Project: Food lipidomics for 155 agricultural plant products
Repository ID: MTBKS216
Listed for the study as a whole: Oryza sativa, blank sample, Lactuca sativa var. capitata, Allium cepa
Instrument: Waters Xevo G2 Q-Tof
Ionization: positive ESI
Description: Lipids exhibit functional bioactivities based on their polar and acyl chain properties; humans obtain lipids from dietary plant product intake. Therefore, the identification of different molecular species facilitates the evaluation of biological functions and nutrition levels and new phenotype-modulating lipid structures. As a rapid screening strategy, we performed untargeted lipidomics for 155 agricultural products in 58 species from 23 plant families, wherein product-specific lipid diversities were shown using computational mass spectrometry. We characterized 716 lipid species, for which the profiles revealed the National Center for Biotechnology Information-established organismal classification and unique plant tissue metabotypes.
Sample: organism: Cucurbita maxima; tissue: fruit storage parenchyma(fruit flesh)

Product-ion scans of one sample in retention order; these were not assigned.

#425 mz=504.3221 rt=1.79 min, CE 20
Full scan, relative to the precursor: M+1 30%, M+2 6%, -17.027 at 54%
375.1738 | 999; 319.1051 | 718; 431.2321 | 627; 263.0455 | 585; 375.1518 | 237; 376.1794 | 221; 432.2359 | 204; 376.1612 | 159; 487.2910 | 153; 487.3158 | 89; 264.0431 | 78; 488.2849 | 68; 488.3129 | 67; 480.1917 | 55; 272.8264 | 51; 375.0743 | 43; 320.1150 | 33; 308.6653 | 31

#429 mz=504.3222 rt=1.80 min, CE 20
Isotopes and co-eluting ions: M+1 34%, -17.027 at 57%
375.1719 | 999; 319.1057 | 972; 263.0488 | 373; 431.2239 | 316; 263.0358 | 235; 431.2424 | 193; 320.1070 | 188; 376.1833 | 180; 375.1403 | 154; 432.2325 | 150; 487.2863 | 125; 376.1659 | 110; 487.3121 | 110; 377.1781 | 59; 488.2763 | 37; 264.0482 | 32; 433.2399 | 32; 348.2827 | 30

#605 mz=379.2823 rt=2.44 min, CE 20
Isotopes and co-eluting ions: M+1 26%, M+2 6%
179.1082 | 999; 133.1037 | 759; 107.0842 | 473; 161.1015 | 281; 133.0943 | 281; 180.1111 | 184; 237.9998 | 163; 162.0976 | 129; 197.1144 | 104; 125.0638 | 97; 117.0760 | 94; 135.0992 | 94; 119.0875 | 90; 141.9085 | 90; 135.1137 | 87; 105.0744 | 76; 313.3361 | 76; 134.0965 | 70

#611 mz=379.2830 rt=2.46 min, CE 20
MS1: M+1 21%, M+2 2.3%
179.1055 | 999; 107.0877 | 984; 133.0996 | 260; 161.0981 | 252; 133.1066 | 151; 105.0679 | 112; 274.2550 | 112; 121.0609 | 97; 201.1840 | 90; 180.1068 | 87; 109.1001 | 76; 135.1133 | 76; 188.8570 | 76; 198.1264 | 76; 124.0894 | 72; 212.8177 | 69; 186.0940 | 65

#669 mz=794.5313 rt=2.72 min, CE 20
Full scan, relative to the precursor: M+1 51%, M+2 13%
184.0716 | 999; 776.5235 | 193; 777.5327 | 124; 778.5134 | 42; 794.5284 | 31; 776.4642 | 27; 185.0742 | 27; 347.3901 | 25; 461.1534 | 24; 185.0869 | 23; 498.2828 | 20; 124.9995 | 18; 185.0674 | 14; 195.2268 | 13; 347.2211 | 11

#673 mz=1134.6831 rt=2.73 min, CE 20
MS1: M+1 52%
613.4824 | 999; 614.4838 | 302; 163.0608 | 236; 337.2701 | 190; 325.1063 | 159; 611.4502 | 134; 333.2417 | 105; 259.2031 | 99; 612.4564 | 97; 335.2513 | 91; 757.5114 | 91; 614.4506 | 70; 703.4863 | 69; 595.5215 | 68; 615.4675 | 67; 615.4983 | 59; 775.5175 | 57; 757.5441 | 57

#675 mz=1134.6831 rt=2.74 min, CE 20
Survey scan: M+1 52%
613.4846 | 999; 614.4811 | 253; 612.4693 | 176; 163.0638 | 169; 325.0891 | 105; 611.4516 | 97; 614.5005 | 93; 775.5289 | 89; 335.2656 | 86; 611.4802 | 84; 325.1127 | 80; 333.2403 | 78; 163.0549 | 65; 233.9183 | 65; 337.2695 | 55; 177.1308 | 54; 219.1830 | 51; 335.2502 | 49

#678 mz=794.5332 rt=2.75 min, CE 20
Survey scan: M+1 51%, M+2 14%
184.0724 | 999; 776.5118 | 117; 777.5226 | 113; 776.5421 | 87; 185.0743 | 79; 777.4857 | 66; 794.5393 | 30; 186.0834 | 25; 778.5543 | 21; 778.5217 | 17; 776.3019 | 11

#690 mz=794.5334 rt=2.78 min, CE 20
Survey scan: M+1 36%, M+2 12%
184.0732 | 999; 776.5159 | 467; 777.4997 | 172; 778.5231 | 63; 185.0743 | 35; 185.0839 | 29; 185.0677 | 14

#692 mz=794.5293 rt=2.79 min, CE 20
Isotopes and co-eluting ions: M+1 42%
184.0729 | 999; 776.5127 | 192; 777.5210 | 144; 776.5538 | 60; 185.0737 | 47; 185.0875 | 27; 778.5208 | 22; 370.1780 | 21; 186.0785 | 12; 308.2788 | 11; 124.9997 | 10; 497.6526 | 10

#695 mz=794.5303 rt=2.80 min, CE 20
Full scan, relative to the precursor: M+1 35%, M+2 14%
184.0724 | 999; 776.5336 | 180; 777.5181 | 84; 776.4922 | 83; 185.0784 | 26; 185.0625 | 18; 184.0426 | 14; 777.5676 | 14; 275.2258 | 13; 175.1153 | 13; 778.5286 | 13; 185.0884 | 10

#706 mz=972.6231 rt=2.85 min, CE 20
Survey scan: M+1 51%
613.4831 | 999; 614.4813 | 466; 337.2700 | 201; 595.4686 | 141; 241.1916 | 117; 615.4979 | 116; 595.4949 | 101; 757.5023 | 95; 612.4893 | 83; 259.2045 | 81; 261.2232 | 81; 335.2697 | 78; 336.2495 | 73; 337.2896 | 65; 611.4369 | 60; 333.2198 | 58; 333.2551 | 56; 630.4587 | 54

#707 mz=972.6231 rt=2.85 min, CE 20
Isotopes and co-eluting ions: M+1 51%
613.4779 | 999; 614.4803 | 367; 337.2752 | 349; 613.5105 | 199; 704.5098 | 179; 611.4580 | 166; 503.4222 | 151; 335.2616 | 140; 333.2419 | 133; 595.4769 | 115; 721.5219 | 106; 739.5044 | 70; 615.4977 | 67; 259.1944 | 65; 433.2995 | 62; 335.2440 | 61; 259.2115 | 60; 652.5030 | 57

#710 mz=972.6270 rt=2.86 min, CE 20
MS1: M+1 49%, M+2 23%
613.4789 | 999; 614.4924 | 409; 335.2551 | 222; 337.2601 | 198; 337.2764 | 187; 338.2750 | 168; 612.4784 | 161; 333.2320 | 133; 615.4948 | 97; 595.4728 | 85; 611.4682 | 80; 259.2052 | 63; 163.0630 | 54; 596.4777 | 49; 757.5173 | 49; 277.2174 | 47; 630.4809 | 43; 611.5059 | 42

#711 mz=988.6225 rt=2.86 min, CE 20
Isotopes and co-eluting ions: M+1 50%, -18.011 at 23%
613.4767 | 999; 614.4916 | 211; 335.2547 | 189; 988.6211 | 174; 337.2709 | 136; 531.4039 | 117; 529.4042 | 112; 529.3790 | 104; 489.3556 | 98; 615.4941 | 97; 173.1384 | 95; 269.1719 | 85; 336.2563 | 85; 757.5479 | 85; 227.1344 | 72; 337.2874 | 72; 145.0504 | 72; 259.2054 | 68

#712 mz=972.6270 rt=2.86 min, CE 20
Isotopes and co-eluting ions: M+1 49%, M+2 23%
613.4821 | 999; 614.4830 | 307; 337.2767 | 184; 611.4666 | 126; 612.4616 | 107; 333.2381 | 99; 259.2086 | 99; 335.2643 | 87; 540.4326 | 66; 521.4191 | 64; 615.5073 | 53; 612.4995 | 51; 613.9091 | 50; 615.4720 | 47; 758.5259 | 45; 721.5168 | 43; 241.1918 | 41; 163.0573 | 41

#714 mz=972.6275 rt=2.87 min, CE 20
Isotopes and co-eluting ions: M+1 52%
613.4800 | 999; 614.4865 | 442; 333.2430 | 135; 337.2724 | 131; 335.2557 | 112; 612.4743 | 109; 297.2352 | 108; 611.4728 | 102; 611.4451 | 86; 337.2542 | 70; 241.1958 | 63; 259.2059 | 56; 595.4468 | 51; 776.5373 | 50; 595.4772 | 47; 338.2799 | 47; 163.0630 | 46; 758.5464 | 46

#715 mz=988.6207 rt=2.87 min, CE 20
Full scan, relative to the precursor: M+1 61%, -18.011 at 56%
613.4817 | 999; 337.2749 | 859; 614.5025 | 543; 518.3835 | 422; 614.4760 | 390; 571.4428 | 368; 335.2583 | 306; 595.4884 | 286; 613.5082 | 259; 611.4700 | 252; 259.2064 | 242; 505.2472 | 233; 128.0408 | 210; 333.2438 | 210; 333.2283 | 204; 531.3997 | 169; 361.2822 | 164; 245.2052 | 160

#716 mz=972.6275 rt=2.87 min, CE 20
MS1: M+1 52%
613.4801 | 999; 614.4850 | 365; 337.2727 | 236; 612.4587 | 230; 614.5089 | 171; 335.2578 | 152; 615.4946 | 122; 333.2441 | 106; 259.2073 | 94; 758.5281 | 86; 611.4681 | 84; 333.2245 | 75; 315.2119 | 66; 145.0501 | 66; 336.2718 | 64; 595.4780 | 62; 739.5280 | 61; 698.4578 | 60

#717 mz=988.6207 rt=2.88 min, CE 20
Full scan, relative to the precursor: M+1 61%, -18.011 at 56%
613.4838 | 999; 337.2791 | 508; 614.4843 | 367; 988.6290 | 333; 612.4721 | 205; 333.2472 | 192; 173.1397 | 181; 595.4630 | 181; 531.4159 | 172; 703.4811 | 170; 629.4941 | 161; 571.4350 | 150; 629.4664 | 148; 335.2408 | 137; 349.2374 | 133; 335.2666 | 125; 531.3895 | 122; 611.4742 | 121

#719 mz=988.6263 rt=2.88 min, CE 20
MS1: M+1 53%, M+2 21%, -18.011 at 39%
613.4782 | 999; 337.2722 | 639; 259.2118 | 425; 988.6116 | 382; 613.4575 | 332; 531.4008 | 309; 614.4822 | 307; 335.2675 | 278; 257.1844 | 237; 531.3685 | 237; 133.0918 | 232; 615.4775 | 220; 611.4521 | 196; 529.4078 | 165; 403.2522 | 160; 121.0954 | 156; 611.4757 | 155; 629.4802 | 144

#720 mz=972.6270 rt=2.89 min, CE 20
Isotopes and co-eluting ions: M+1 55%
613.4793 | 999; 614.4835 | 394; 337.2704 | 241; 335.2603 | 163; 614.4474 | 146; 611.4705 | 144; 612.4854 | 124; 259.1961 | 115; 333.2363 | 110; 338.2703 | 104; 615.4914 | 99; 259.2144 | 83; 163.0601 | 70; 241.1949 | 69; 159.1157 | 63; 612.4614 | 51; 595.4409 | 48; 145.1695 | 47

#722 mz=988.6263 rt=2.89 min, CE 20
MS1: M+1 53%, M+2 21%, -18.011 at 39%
613.4711 | 999; 337.2769 | 977; 613.4948 | 915; 532.4045 | 681; 988.6296 | 668; 338.2682 | 588; 614.4847 | 551; 335.2549 | 496; 337.2616 | 494; 531.3907 | 436; 611.4673 | 428; 489.3578 | 365; 613.5898 | 354; 241.1977 | 349; 529.3986 | 304; 491.3647 | 282; 571.4276 | 273; 159.1045 | 263

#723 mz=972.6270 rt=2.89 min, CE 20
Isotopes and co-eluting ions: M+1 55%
613.4808 | 999; 614.4781 | 344; 337.2699 | 288; 614.5070 | 195; 615.4847 | 169; 612.4756 | 130; 611.4747 | 123; 259.2018 | 122; 757.4988 | 116; 335.2507 | 112; 595.4644 | 111; 219.1833 | 105; 333.2454 | 90; 163.0602 | 82; 505.3939 | 81; 311.2480 | 74; 219.1723 | 60; 147.1138 | 57

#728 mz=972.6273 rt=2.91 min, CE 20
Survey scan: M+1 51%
613.4826 | 999; 614.4815 | 412; 337.2738 | 287; 335.2581 | 160; 261.2183 | 137; 259.2039 | 135; 611.4572 | 132; 615.5021 | 129; 612.4742 | 122; 337.2625 | 98; 151.1084 | 96; 175.1474 | 85; 333.2323 | 85; 613.7170 | 84; 334.2184 | 84; 333.2494 | 66; 740.5267 | 65; 338.2832 | 63

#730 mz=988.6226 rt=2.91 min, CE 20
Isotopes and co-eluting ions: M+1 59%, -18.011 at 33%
613.4703 | 999; 337.2721 | 979; 245.2205 | 401; 613.4984 | 395; 612.4736 | 388; 614.5089 | 370; 338.2780 | 345; 611.4491 | 279; 309.2367 | 268; 501.3377 | 266; 614.4788 | 253; 109.0942 | 248; 259.2025 | 199; 531.3915 | 199; 644.9923 | 199; 261.2184 | 192; 615.4288 | 189; 532.3995 | 184

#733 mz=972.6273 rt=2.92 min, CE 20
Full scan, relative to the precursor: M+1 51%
613.4875 | 999; 337.2729 | 399; 611.4738 | 332; 614.4730 | 321; 613.4522 | 262; 614.4959 | 259; 612.4703 | 209; 335.2540 | 154; 484.3414 | 153; 338.2813 | 138; 333.2389 | 133; 259.2023 | 87; 757.5262 | 85; 595.4685 | 82; 161.1343 | 65; 615.4819 | 63; 553.3589 | 60; 557.3926 | 58

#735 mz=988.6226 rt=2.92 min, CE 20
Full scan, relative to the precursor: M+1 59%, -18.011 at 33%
614.4950 | 999; 505.3594 | 956; 539.4424 | 902; 337.2826 | 860; 269.1697 | 854; 149.1263 | 778; 629.4669 | 724; 625.4608 | 632; 613.4803 | 611; 491.3662 | 576; 755.5386 | 548; 529.3966 | 500; 175.1494 | 493; 631.5015 | 493; 206.1415 | 472; 337.2630 | 451; 615.5138 | 354; 773.5159 | 347

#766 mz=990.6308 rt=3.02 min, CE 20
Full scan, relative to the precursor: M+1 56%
615.4893 | 999; 337.2785 | 697; 615.5162 | 578; 531.4179 | 476; 616.4933 | 432; 335.2617 | 340; 531.3931 | 297; 492.3676 | 255; 532.4071 | 247; 597.4852 | 180; 631.4690 | 167; 613.4603 | 155; 598.4766 | 144; 491.3867 | 132; 617.5269 | 121; 990.6411 | 116; 338.2756 | 116; 533.4146 | 116

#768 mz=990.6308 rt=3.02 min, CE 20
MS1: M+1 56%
615.4797 | 999; 615.5168 | 810; 337.2819 | 747; 616.4978 | 699; 531.3943 | 612; 335.2612 | 422; 990.6225 | 397; 532.4032 | 369; 337.2647 | 355; 491.3684 | 339; 613.4897 | 224; 261.2199 | 198; 531.4370 | 195; 163.0642 | 176; 338.2798 | 171; 129.0550 | 164; 617.5020 | 161; 159.1145 | 150

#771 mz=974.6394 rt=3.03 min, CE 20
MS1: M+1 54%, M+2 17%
615.4973 | 999; 616.5008 | 454; 337.2728 | 380; 614.4899 | 258; 597.4723 | 186; 617.4838 | 135; 335.2570 | 120; 590.1782 | 76; 597.4990 | 76; 613.4617 | 75; 261.2285 | 66; 759.5335 | 61; 706.5308 | 54; 305.2054 | 52; 338.2644 | 52; 617.5223 | 51; 137.1349 | 49; 523.4438 | 43

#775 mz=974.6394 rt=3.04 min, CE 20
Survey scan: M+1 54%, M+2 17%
615.4944 | 999; 616.4952 | 334; 337.2708 | 228; 613.4799 | 144; 335.2595 | 113; 243.2160 | 108; 597.4881 | 99; 338.2856 | 72; 759.5394 | 70; 339.2884 | 62; 598.4908 | 62; 614.4708 | 61; 411.3585 | 59; 617.5028 | 58; 335.2476 | 58; 614.4977 | 53; 336.2573 | 45; 261.2179 | 39

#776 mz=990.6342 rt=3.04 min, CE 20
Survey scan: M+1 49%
615.4944 | 999; 616.4942 | 565; 337.2787 | 488; 337.2646 | 484; 263.2372 | 276; 990.6288 | 247; 335.2619 | 230; 485.3595 | 220; 339.2898 | 217; 631.4719 | 210; 543.3898 | 208; 241.1844 | 164; 531.4025 | 160; 338.2695 | 150; 351.2418 | 117; 597.4839 | 116; 491.3523 | 110; 531.4250 | 108

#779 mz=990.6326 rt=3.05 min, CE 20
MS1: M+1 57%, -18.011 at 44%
337.2756 | 999; 615.5001 | 796; 491.3727 | 407; 615.4810 | 387; 616.5125 | 325; 631.5071 | 282; 492.3716 | 226; 339.2890 | 225; 110.0989 | 215; 616.4760 | 208; 531.3923 | 178; 338.2796 | 166; 261.2242 | 149; 373.1853 | 133; 532.4199 | 131; 531.4140 | 122; 127.0395 | 121; 597.4767 | 118

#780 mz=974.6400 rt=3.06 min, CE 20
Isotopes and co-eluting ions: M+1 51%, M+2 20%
615.4926 | 999; 337.2722 | 290; 614.4866 | 270; 613.4807 | 238; 616.5162 | 114; 616.4850 | 110; 150.1328 | 103; 339.2888 | 98; 523.4550 | 88; 613.4435 | 86; 335.2579 | 82; 425.3224 | 78; 338.2761 | 78; 597.4743 | 51; 604.6913 | 50; 741.5526 | 49; 759.5469 | 48; 233.1818 | 46

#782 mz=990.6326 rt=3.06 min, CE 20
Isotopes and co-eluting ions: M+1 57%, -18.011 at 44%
615.4927 | 999; 615.5197 | 890; 617.4747 | 889; 337.2744 | 860; 491.3739 | 604; 616.4937 | 534; 990.6424 | 465; 251.1516 | 432; 638.4411 | 394; 335.2567 | 294; 531.4003 | 282; 159.1125 | 257; 351.2630 | 244; 259.2111 | 238; 613.4775 | 228; 127.0454 | 190; 265.2604 | 170; 209.1864 | 158

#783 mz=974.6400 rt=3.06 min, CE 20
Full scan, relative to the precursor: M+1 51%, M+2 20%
615.4935 | 999; 616.5007 | 381; 614.4816 | 295; 613.4792 | 243; 337.2740 | 232; 339.3006 | 94; 613.4991 | 86; 597.4882 | 67; 335.2530 | 65; 759.5474 | 62; 617.5067 | 52; 705.4998 | 44; 163.0588 | 43; 277.2115 | 43; 123.1155 | 39; 241.1903 | 35; 336.2645 | 35; 243.2083 | 33

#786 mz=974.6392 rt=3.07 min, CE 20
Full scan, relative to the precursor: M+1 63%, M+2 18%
615.4915 | 999; 616.5046 | 306; 613.4733 | 252; 337.2733 | 231; 614.4875 | 220; 617.4954 | 91; 339.2940 | 76; 163.0635 | 63; 277.2050 | 53; 335.2600 | 52; 613.5073 | 49; 759.5440 | 46; 259.2077 | 44; 277.2289 | 42; 340.2970 | 40; 175.1400 | 40; 145.0528 | 38; 597.5009 | 37

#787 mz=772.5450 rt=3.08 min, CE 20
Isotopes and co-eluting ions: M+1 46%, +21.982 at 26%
184.0735 | 999; 755.5396 | 139; 754.5353 | 135; 613.4611 | 58; 185.0755 | 57; 185.0611 | 43; 772.5563 | 40; 756.5301 | 23; 496.3191 | 20; 754.5865 | 15; 184.0527 | 13

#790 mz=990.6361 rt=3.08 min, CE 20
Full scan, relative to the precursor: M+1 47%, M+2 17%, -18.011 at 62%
615.5026 | 999; 723.5154 | 679; 339.2891 | 573; 615.4778 | 417; 337.2734 | 401; 533.4057 | 384; 573.4533 | 333; 613.4700 | 327; 293.1571 | 297; 491.3732 | 293; 616.5038 | 260; 337.2520 | 223; 369.2542 | 219; 472.4097 | 198; 261.2155 | 194; 616.4767 | 179; 597.4933 | 169; 335.2542 | 167

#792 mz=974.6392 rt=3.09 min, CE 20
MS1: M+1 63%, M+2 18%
615.4956 | 999; 616.4984 | 305; 339.2885 | 217; 613.4711 | 189; 616.5253 | 184; 614.4960 | 170; 333.2323 | 160; 259.2090 | 136; 337.2801 | 132; 335.2572 | 101; 597.4861 | 93; 163.0587 | 85; 333.2486 | 81; 759.5070 | 70; 241.2003 | 70; 340.2975 | 69; 337.2609 | 57; 613.5062 | 53

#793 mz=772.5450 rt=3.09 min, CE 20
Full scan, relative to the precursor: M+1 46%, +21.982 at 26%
184.0732 | 999; 754.5373 | 190; 755.5449 | 100; 185.0761 | 40; 756.5411 | 27; 613.4964 | 21; 772.5485 | 13; 589.4848 | 11

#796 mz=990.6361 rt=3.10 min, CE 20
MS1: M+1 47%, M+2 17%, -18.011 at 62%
615.4976 | 999; 339.2867 | 614; 990.6434 | 542; 349.2434 | 501; 337.2766 | 344; 335.2626 | 305; 616.4992 | 269; 533.4139 | 256; 164.1168 | 198; 338.2763 | 160; 507.4478 | 160; 333.1947 | 158; 215.1375 | 147; 259.1984 | 133; 185.1333 | 133; 259.2105 | 126; 633.4989 | 123; 261.2152 | 123

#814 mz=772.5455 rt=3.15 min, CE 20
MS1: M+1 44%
184.0743 | 999; 754.5382 | 305; 755.5262 | 184; 613.4852 | 63; 185.0753 | 61; 754.4862 | 34; 756.5325 | 28; 611.4537 | 24; 595.4797 | 14; 757.5693 | 14; 333.2329 | 14; 756.5601 | 12; 758.3372 | 12; 186.0822 | 12; 104.1095 | 11; 135.1210 | 11; 125.0022 | 10; 185.0866 | 10

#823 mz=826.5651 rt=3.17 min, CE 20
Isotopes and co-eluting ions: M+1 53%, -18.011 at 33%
303.2310 | 999; 615.7194 | 859; 337.2860 | 636; 184.0820 | 608; 613.4921 | 540; 338.2882 | 396; 503.4399 | 391; 630.4847 | 323; 614.4825 | 319; 615.6638 | 319; 133.1033 | 309; 337.2712 | 274; 275.1911 | 256; 353.2719 | 251; 469.1259 | 246; 615.5018 | 241; 259.1949 | 227; 335.2449 | 227

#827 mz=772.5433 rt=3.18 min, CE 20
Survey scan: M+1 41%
184.0738 | 999; 754.5314 | 256; 185.0789 | 83; 755.5420 | 68; 756.5302 | 38; 184.0437 | 20; 613.4908 | 16; 337.2780 | 16; 259.2056 | 15; 755.5773 | 13; 347.2588 | 10

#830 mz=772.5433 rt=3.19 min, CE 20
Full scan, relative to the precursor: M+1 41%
184.0751 | 999; 754.5231 | 205; 755.5458 | 97; 754.5561 | 67; 185.0787 | 56; 755.4357 | 50; 755.5242 | 49; 613.4662 | 48; 259.2096 | 30; 757.5628 | 23; 255.1749 | 22; 337.2676 | 21; 756.5286 | 16; 756.5530 | 13; 333.2104 | 13; 703.4744 | 12; 184.1448 | 12; 219.1654 | 12

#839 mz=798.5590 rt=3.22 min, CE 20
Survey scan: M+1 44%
184.0745 | 999; 780.5479 | 214; 185.0764 | 84; 781.5525 | 77; 782.5455 | 32; 798.5681 | 29; 617.8553 | 20; 780.4968 | 19; 796.5459 | 19; 782.5917 | 10

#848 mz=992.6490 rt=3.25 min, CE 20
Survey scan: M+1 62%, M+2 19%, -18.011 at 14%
339.2877 | 999; 617.5162 | 519; 533.4117 | 365; 618.5096 | 354; 261.2195 | 351; 335.2327 | 316; 335.2546 | 291; 992.6548 | 246; 340.2990 | 183; 599.5074 | 171; 163.1517 | 160; 340.2765 | 153; 618.5304 | 151; 534.4195 | 144; 269.1745 | 135; 163.0608 | 89; 777.5762 | 88; 493.3766 | 87

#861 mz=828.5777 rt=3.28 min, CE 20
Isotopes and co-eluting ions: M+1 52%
615.4950 | 999; 337.2741 | 838; 532.4040 | 283; 616.5073 | 262; 338.2744 | 230; 335.2607 | 215; 491.3732 | 208; 215.1693 | 153; 339.2828 | 139; 616.4742 | 132; 531.3902 | 111; 598.4829 | 111; 211.1024 | 107; 597.5019 | 100; 261.2186 | 96; 243.2090 | 90; 229.1468 | 82; 135.1238 | 76

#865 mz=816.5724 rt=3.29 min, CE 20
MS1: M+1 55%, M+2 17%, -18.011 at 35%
184.0736 | 999; 782.5644 | 122; 798.5682 | 86; 185.0802 | 51; 783.5665 | 30; 800.5673 | 29; 338.2683 | 21; 774.5549 | 20; 799.5850 | 19; 185.0677 | 16; 816.5845 | 15; 184.0367 | 15; 537.3063 | 12; 521.3294 | 12; 773.5434 | 11; 790.5439 | 11; 799.5398 | 10

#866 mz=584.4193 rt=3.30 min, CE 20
160.0900 | 999; 119.0864 | 372; 121.0991 | 329; 133.0921 | 306; 171.1145 | 292; 157.1043 | 278; 159.1199 | 278; 285.1847 | 260; 195.1174 | 236; 145.1055 | 230; 133.1055 | 198; 368.0457 | 179; 107.0913 | 178; 181.1104 | 174; 197.1308 | 165; 175.1471 | 145; 161.0967 | 145; 249.1651 | 132

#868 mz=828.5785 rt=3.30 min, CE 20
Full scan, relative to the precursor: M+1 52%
615.4854 | 999; 337.2710 | 563; 616.5047 | 363; 531.3968 | 255; 491.3739 | 249; 335.2489 | 233; 339.2977 | 214; 492.3821 | 204; 261.2182 | 192; 618.5289 | 189; 184.0690 | 139; 339.2826 | 131; 531.4185 | 118; 616.5405 | 107; 597.4858 | 100; 533.4205 | 97; 189.1740 | 92; 492.3439 | 90

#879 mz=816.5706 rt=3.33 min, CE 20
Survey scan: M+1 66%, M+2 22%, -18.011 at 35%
184.0739 | 999; 782.5769 | 70; 783.5534 | 45; 798.5608 | 42; 185.0718 | 36; 185.0843 | 35; 783.5816 | 22; 799.5685 | 22; 816.5807 | 19; 784.5912 | 13

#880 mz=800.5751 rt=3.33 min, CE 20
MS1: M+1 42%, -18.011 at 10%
184.0737 | 999; 782.5677 | 312; 783.5742 | 136; 185.0783 | 65; 783.5350 | 48; 784.5638 | 31; 185.0614 | 23; 780.5524 | 20; 800.5814 | 20

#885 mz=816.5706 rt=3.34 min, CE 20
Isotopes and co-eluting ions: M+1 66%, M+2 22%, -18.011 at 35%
184.0738 | 999; 782.5711 | 103; 798.5463 | 55; 185.0772 | 44; 783.5768 | 42; 799.5718 | 29; 816.5693 | 27; 798.5887 | 26; 184.1434 | 21; 186.0739 | 16; 799.5327 | 13; 104.1065 | 12; 167.0744 | 11; 185.0869 | 11; 783.5464 | 11

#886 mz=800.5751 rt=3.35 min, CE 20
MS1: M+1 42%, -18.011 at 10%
184.0739 | 999; 782.5634 | 243; 783.5742 | 166; 185.0791 | 57; 784.5767 | 26; 125.0032 | 15

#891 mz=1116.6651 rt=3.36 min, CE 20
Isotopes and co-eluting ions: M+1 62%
613.4777 | 999; 335.2581 | 537; 163.0585 | 501; 614.4815 | 466; 595.4739 | 192; 325.1138 | 189; 336.2632 | 164; 1116.6737 | 155; 337.2767 | 104; 145.0497 | 99; 615.4883 | 82; 261.2242 | 69; 259.2094 | 65; 596.4727 | 50; 337.2584 | 48; 521.4364 | 40; 333.2295 | 37; 333.2440 | 37

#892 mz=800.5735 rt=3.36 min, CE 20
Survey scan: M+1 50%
184.0743 | 999; 782.5602 | 297; 783.5690 | 118; 185.0765 | 68; 784.5684 | 42; 783.6019 | 28; 124.9981 | 11

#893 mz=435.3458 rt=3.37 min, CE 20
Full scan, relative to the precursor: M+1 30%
179.1071 | 999; 137.0511 | 353; 161.0994 | 284; 107.0882 | 261; 133.1031 | 157; 133.0945 | 125; 107.0798 | 69; 135.1117 | 66; 138.1035 | 60; 119.0901 | 59; 105.0713 | 53; 108.0872 | 50; 121.0671 | 37; 119.0508 | 28; 162.0952 | 27; 120.0930 | 24; 122.0797 | 24; 134.1088 | 24

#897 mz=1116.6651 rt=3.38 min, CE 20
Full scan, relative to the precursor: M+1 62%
613.4782 | 999; 335.2609 | 500; 163.0608 | 381; 614.4809 | 343; 325.1128 | 144; 595.4650 | 122; 337.2705 | 109; 333.2388 | 88; 259.2067 | 79; 336.2504 | 68; 145.0490 | 63; 261.2217 | 61; 127.0398 | 61; 596.4624 | 48; 336.2639 | 48; 596.4897 | 40; 164.0641 | 36; 615.5073 | 35

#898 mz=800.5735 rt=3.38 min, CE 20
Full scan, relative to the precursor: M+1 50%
184.0741 | 999; 782.5679 | 300; 783.5633 | 149; 185.0760 | 104; 784.5823 | 43; 125.0008 | 21; 800.5829 | 14

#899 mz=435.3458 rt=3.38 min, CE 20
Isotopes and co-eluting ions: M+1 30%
179.1097 | 999; 133.0982 | 523; 161.0991 | 324; 133.1060 | 294; 107.0881 | 279; 180.1082 | 189; 105.0718 | 178; 162.1068 | 113; 107.0828 | 107; 134.1062 | 104; 121.0711 | 94; 197.1136 | 77; 152.1207 | 70; 201.0967 | 58; 137.1006 | 54; 217.2697 | 41; 135.1252 | 40; 105.0604 | 38

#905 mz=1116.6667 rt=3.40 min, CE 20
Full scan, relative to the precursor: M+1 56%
335.2596 | 999; 613.4716 | 863; 614.4901 | 598; 613.4989 | 561; 615.4935 | 557; 163.0654 | 312; 333.2356 | 303; 163.0480 | 270; 337.2648 | 248; 595.4669 | 179; 1116.6727 | 175; 161.1326 | 166; 596.4703 | 142; 325.1243 | 139; 614.4573 | 139; 529.3771 | 128; 145.0484 | 112; 261.2216 | 108

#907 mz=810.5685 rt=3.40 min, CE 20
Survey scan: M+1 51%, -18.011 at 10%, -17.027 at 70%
613.4830 | 999; 277.2179 | 372; 337.2747 | 365; 351.2542 | 356; 614.4572 | 304; 614.4846 | 296; 632.5086 | 254; 615.4915 | 140; 152.1118 | 108; 184.0772 | 97; 616.4981 | 81; 339.2973 | 76; 339.2815 | 74; 351.2306 | 73; 275.1942 | 71; 631.4910 | 71; 259.2130 | 68; 338.2740 | 67

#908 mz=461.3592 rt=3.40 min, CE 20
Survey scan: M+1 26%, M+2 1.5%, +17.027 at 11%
179.1051 | 999; 133.1037 | 420; 134.0995 | 308; 161.0947 | 216; 180.1076 | 185; 197.1176 | 141; 135.1209 | 128; 175.0658 | 106; 162.1036 | 102; 121.0639 | 94; 180.1181 | 72; 162.0904 | 45; 177.1663 | 45; 235.1581 | 39; 149.1340 | 37; 107.0923 | 37; 109.1057 | 36; 137.0630 | 36

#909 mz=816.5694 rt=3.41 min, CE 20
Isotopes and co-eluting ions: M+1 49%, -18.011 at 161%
184.0740 | 999; 800.5891 | 87; 784.5639 | 71; 783.5777 | 71; 782.5621 | 66; 798.5672 | 57; 185.0782 | 51; 799.5355 | 37; 799.6021 | 27; 537.3091 | 23; 579.0374 | 20; 782.5074 | 20; 354.1213 | 18; 159.1098 | 17; 781.5620 | 16; 797.6835 | 16; 200.0777 | 16; 780.5865 | 12

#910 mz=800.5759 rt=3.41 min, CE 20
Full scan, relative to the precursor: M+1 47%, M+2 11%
184.0739 | 999; 782.5707 | 192; 783.5661 | 125; 185.0728 | 91; 784.5725 | 54; 800.5779 | 33; 187.0731 | 15; 125.0042 | 14; 798.6961 | 11; 798.5764 | 10

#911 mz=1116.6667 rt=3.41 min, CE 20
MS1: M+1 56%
613.4865 | 999; 335.2583 | 592; 614.4876 | 559; 163.0627 | 514; 145.0549 | 225; 325.1313 | 219; 399.2827 | 196; 1116.6799 | 188; 917.6170 | 164; 595.3625 | 140; 595.4703 | 112; 775.5295 | 100; 325.0995 | 84; 502.3974 | 83; 596.4792 | 78; 261.2151 | 76; 337.2882 | 73; 615.4944 | 73

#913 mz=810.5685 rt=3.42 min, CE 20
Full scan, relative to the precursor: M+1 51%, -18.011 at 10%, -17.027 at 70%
613.4873 | 999; 614.4899 | 433; 277.2147 | 213; 337.2800 | 192; 616.5059 | 103; 337.2623 | 100; 184.0768 | 87; 351.2419 | 82; 721.4323 | 81; 259.2069 | 72; 693.4496 | 72; 615.4805 | 67; 147.1200 | 66; 339.2924 | 66; 352.2691 | 62; 257.2003 | 61; 351.2584 | 57; 791.5164 | 56

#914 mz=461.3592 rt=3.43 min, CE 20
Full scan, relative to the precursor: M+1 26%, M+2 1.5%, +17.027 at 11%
179.1049 | 999; 107.0890 | 411; 135.1147 | 339; 109.1088 | 333; 133.0959 | 262; 180.1042 | 262; 197.1174 | 256; 180.1184 | 209; 125.0557 | 185; 239.2455 | 167; 109.1382 | 155; 161.0965 | 155; 371.1240 | 149; 380.2412 | 149; 109.0967 | 137; 198.1177 | 119; 233.1624 | 113; 151.0802 | 107

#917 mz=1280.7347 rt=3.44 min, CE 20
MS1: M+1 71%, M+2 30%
615.4960 | 999; 163.0615 | 552; 325.1130 | 426; 616.5034 | 306; 1280.7356 | 272; 337.2744 | 223; 597.4838 | 211; 335.2576 | 168; 598.4886 | 91; 145.0492 | 84; 487.1611 | 66; 339.2842 | 57; 616.4706 | 52; 617.5046 | 52; 336.2692 | 48; 316.2354 | 44; 127.0379 | 44; 261.2197 | 34

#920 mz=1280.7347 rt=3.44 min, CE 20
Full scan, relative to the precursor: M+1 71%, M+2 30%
615.4970 | 999; 616.4957 | 481; 163.0604 | 449; 325.1132 | 429; 1280.7339 | 273; 337.2770 | 128; 335.2504 | 123; 487.1694 | 106; 597.4888 | 103; 598.5038 | 53; 336.2549 | 51; 777.5602 | 48; 338.2764 | 47; 337.2607 | 46; 597.4608 | 40; 617.5046 | 39; 326.1143 | 38; 335.2680 | 36

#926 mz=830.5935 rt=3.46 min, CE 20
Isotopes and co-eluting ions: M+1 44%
339.2900 | 999; 533.4100 | 420; 335.2595 | 392; 617.5128 | 382; 534.4287 | 234; 261.2210 | 231; 618.5107 | 207; 340.2936 | 172; 599.5056 | 170; 217.1243 | 115; 269.1758 | 101; 617.5382 | 99; 493.3892 | 92; 195.1425 | 88; 161.1388 | 77; 107.0794 | 76; 599.4825 | 73; 340.2786 | 73
